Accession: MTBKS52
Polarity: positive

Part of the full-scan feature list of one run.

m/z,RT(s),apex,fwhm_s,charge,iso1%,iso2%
158.001,202,2.1e1,4,-,-,-
369.077,202,4.6e1,3,-,-,-
409.086,202,4.5e1,4,-,-,-
581.161,202,3.5e1,2,-,-,-
486.018,202,1.9e1,4,-,-,-
464.175,203,5.6e1,3,-,-,-
114.090,203,2.7e1,3,-,-,-
305.989,203,2.7e1,4,-,-,-
287.988,203,1.9e1,4,-,-,-
396.015,203,1.6e1,4,-,-,-
176.972,203,1.5e1,5,-,-,-
599.156,203,2.4e1,5,-,-,-
145.086,203,1.8e1,4,-,-,-
389.236,204,4.5e1,4,-,-,-
141.961,204,4.1e1,23,-,-,-
551.912,204,3.0e1,3,-,-,-
568.104,204,1.9e1,4,-,-,-
552.254,205,2.2e1,3,-,-,-
169.981,205,1.2e1,5,-,-,-
465.136,206,6.3e1,2,-,-,-
163.059,206,1.6e1,2,-,-,-
743.197,206,1.2e1,6,-,-,-
446.205,207,1.2e1,3,-,-,-
113.965,207,6.6e1,25,-,-,-
147.047,208,1.6e1,5,-,-,-
112.014,208,1.2e1,9,-,-,-
325.107,210,3.2e1,3,-,-,-
259.108,210,2.3e1,6,-,-,-
115.970,210,1.8e1,8,-,-,-
111.985,210,2.3e1,10,-,-,-
297.058,211,2.1e1,4,-,-,-
110.020,211,1.6e1,10,-,-,-
141.957,212,3.0e1,7,-,-,-
128.953,212,5.1e1,21,-,-,-
621.277,213,1.7e1,3,-,-,-
145.034,213,1.3e1,3,-,-,-
457.102,213,3.5e1,5,-,-,-
158.005,213,2.4e1,7,-,-,-
827.097,213,2.3e1,4,-,-,-
440.008,214,6.8e1,3,-,-,-
